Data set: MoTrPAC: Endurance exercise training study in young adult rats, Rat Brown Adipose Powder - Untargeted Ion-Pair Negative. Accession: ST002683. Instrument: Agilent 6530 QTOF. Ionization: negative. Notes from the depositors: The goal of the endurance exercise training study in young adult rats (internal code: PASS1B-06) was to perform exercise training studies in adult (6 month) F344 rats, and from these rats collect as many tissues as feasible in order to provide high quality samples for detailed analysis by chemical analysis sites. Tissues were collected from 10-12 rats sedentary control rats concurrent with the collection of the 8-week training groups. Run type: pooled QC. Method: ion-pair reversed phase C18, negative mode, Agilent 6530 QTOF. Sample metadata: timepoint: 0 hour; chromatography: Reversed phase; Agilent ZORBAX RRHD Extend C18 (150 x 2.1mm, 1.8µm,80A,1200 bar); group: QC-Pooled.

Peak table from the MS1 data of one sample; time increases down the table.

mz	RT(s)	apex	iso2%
970.000	856	2.1e3	-
415.334	856	2.1e3	-
1022.993	856	2.1e3	-
946.995	856	2.0e3	-
1015.003	856	1.9e3	-
401.880	857	8.1e3	-
494.257	857	4.7e3	-
1131.006	857	3.2e3	-
496.291	857	2.9e3	-
1052.002	857	2.8e3	-
1082.002	857	2.7e3	-
1173.000	857	2.7e3	-
1140.999	857	2.7e3	-
1128.996	857	2.7e3	-
1108.996	857	2.7e3	-
1180.018	857	2.6e3	-
1036.010	857	2.4e3	-
959.995	857	2.1e3	-
992.987	857	2.1e3	-
978.995	857	2.1e3	-
988.982	857	1.9e3	-
686.180	857	1.9e3	-
1000.992	857	1.9e3	-
771.152	857	1.7e3	-
574.280	857	1.7e3	-
979.980	858	7.5e3	-
434.268	858	4.8e3	-
992.254	858	4.3e3	-
1189.001	858	3.2e3	-
1132.998	858	3.1e3	-
280.146	858	2.9e3	-
1124.000	858	2.8e3	-
1054.994	858	2.7e3	-
1136.006	858	2.7e3	-
1113.007	858	2.6e3	-
1050.007	858	2.6e3	-
1111.004	858	2.5e3	-
1010.997	858	2.4e3	-
1180.999	858	2.4e3	-
1016.999	858	2.3e3	-
997.999	858	2.3e3	-
957.997	858	2.2e3	-
910.970	858	2.1e3	-
1042.990	858	2.1e3	-
996.991	858	2.1e3	-
1036.994	858	2.1e3	-
1002.991	858	2.0e3	-
1068.020	858	2.0e3	-
1193.002	859	3.1e3	-
1144.012	859	2.9e3	-
1138.011	859	2.7e3	-
1088.991	859	2.7e3	-
1168.998	859	2.6e3	104
456.288	859	2.6e3	-
1011.999	859	2.6e3	-
1154.995	859	2.5e3	-
1084.003	859	2.5e3	101
1104.999	859	2.5e3	-
1198.015	859	2.5e3	-
1074.992	859	2.5e3	-
1056.988	859	2.1e3	-
1000.001	859	2.1e3	-
984.982	859	2.1e3	-
950.981	859	2.0e3	-
985.999	859	1.9e3	-
512.283	859	1.9e3	-
572.287	860	5.4e3	-
316.907	860	5.1e3	-
1037.987	860	4.9e3	-
1196.013	860	3.0e3	-
1128.006	860	2.9e3	-
266.200	860	2.7e3	-
1096.995	860	2.7e3	-
1064.991	860	2.7e3	-
1188.011	860	2.7e3	-
1142.995	860	2.7e3	-
1026.989	860	2.6e3	-
1130.008	860	2.5e3	-
1046.002	860	2.5e3	94
974.991	860	2.2e3	-
468.262	860	2.1e3	-
945.996	860	1.7e3	-
389.293	861	4.8e3	-
972.231	861	4.0e3	-
1184.016	861	3.1e3	-
1146.014	861	3.0e3	-
1032.002	861	3.0e3	-
1118.008	861	3.0e3	-
1076.002	861	2.8e3	-
1034.000	861	2.7e3	-
1102.995	861	2.7e3	-
1152.015	861	2.7e3	-
1080.010	861	2.6e3	-
1154.022	861	2.5e3	-
560.255	861	2.5e3	-
1054.001	861	2.4e3	-
1160.994	861	2.4e3	-
1003.997	861	2.4e3	-
1058.001	861	2.4e3	-
1194.027	861	2.3e3	-
1158.013	861	2.3e3	-
1114.019	861	2.3e3	-
995.988	861	2.1e3	-
950.004	861	2.0e3	-
951.994	861	2.0e3	-
931.990	861	2.0e3	-
896.957	861	1.9e3	-
968.003	861	1.8e3	-
1122.019	862	3.1e3	-
1090.015	862	3.0e3	-
1108.016	862	2.9e3	-
1100.016	862	2.9e3	-
1126.010	862	2.7e3	-
1160.012	862	2.7e3	-
1070.008	862	2.6e3	97
560.263	862	2.4e3	-
1136.013	862	2.4e3	-
1008.008	862	2.3e3	-
586.308	862	2.2e3	-
965.997	862	2.0e3	-
947.998	862	2.0e3	-
940.005	862	1.9e3	-
942.004	862	1.9e3	-
467.271	862	1.8e3	-
774.983	863	3.1e3	-
544.257	863	3.1e3	-
1162.009	863	3.0e3	-
1176.007	863	2.9e3	-
1096.008	863	2.9e3	-
1168.011	863	2.9e3	-
1023.997	863	2.8e3	-
1148.009	863	2.7e3	-
1020.001	863	2.6e3	-
1056.004	863	2.6e3	-
1186.013	863	2.6e3	-
1025.999	863	2.6e3	-
1150.005	863	2.5e3	-
1005.999	863	2.4e3	-
1016.008	863	2.4e3	-
973.998	863	2.4e3	-
972.005	863	2.3e3	-
995.999	863	2.2e3	-
100.930	863	2.1e3	-
939.995	863	2.1e3	-
350.110	864	6.9e3	-
520.058	864	3.4e3	-
605.032	864	3.3e3	-
1094.011	864	2.8e3	-
1074.006	864	2.8e3	-
690.008	864	2.7e3	-
1132.009	864	2.5e3	-
1076.015	864	2.5e3	-
538.276	864	2.4e3	-
859.961	864	2.2e3	-
975.992	864	2.2e3	-
556.257	864	1.8e3	-
309.141	865	4.0e3	-
440.140	865	3.2e3	-
567.294	865	2.9e3	-
1178.018	865	2.8e3	-
1028.000	865	2.6e3	-
1084.011	865	2.6e3	-
1039.997	865	2.6e3	-
1192.006	865	2.4e3	-
1030.006	865	2.4e3	-
1018.268	865	2.2e3	-
961.996	865	2.1e3	-
397.122	865	2.1e3	-
963.995	865	2.1e3	-
1138.997	865	2.0e3	-
984.989	865	2.0e3	-
933.992	865	1.8e3	-
943.993	865	1.7e3	-
1061.989	866	2.9e3	-
1060.001	866	2.7e3	-
1112.011	866	2.6e3	-
1166.008	866	2.6e3	-
1048.001	866	2.5e3	-
1092.004	866	2.1e3	-
978.981	866	1.8e3	-
948.237	867	6.4e3	19
503.296	867	5.9e3	-
872.193	867	5.1e3	-
1146.884	867	4.7e3	-
957.166	867	4.6e3	23
595.290	867	3.9e3	-
379.141	867	3.4e3	-
1134.006	867	3.1e3	-
1064.000	867	2.9e3	-
1116.007	867	2.9e3	-
1010.002	867	2.7e3	-
1120.013	867	2.6e3	-
1066.003	867	2.6e3	-
1013.997	867	2.5e3	-
993.998	867	2.2e3	-
949.988	867	1.9e3	-
970.214	867	1.9e3	-
925.993	867	1.9e3	-
503.362	868	7.5e3	-
891.963	868	7.4e3	24
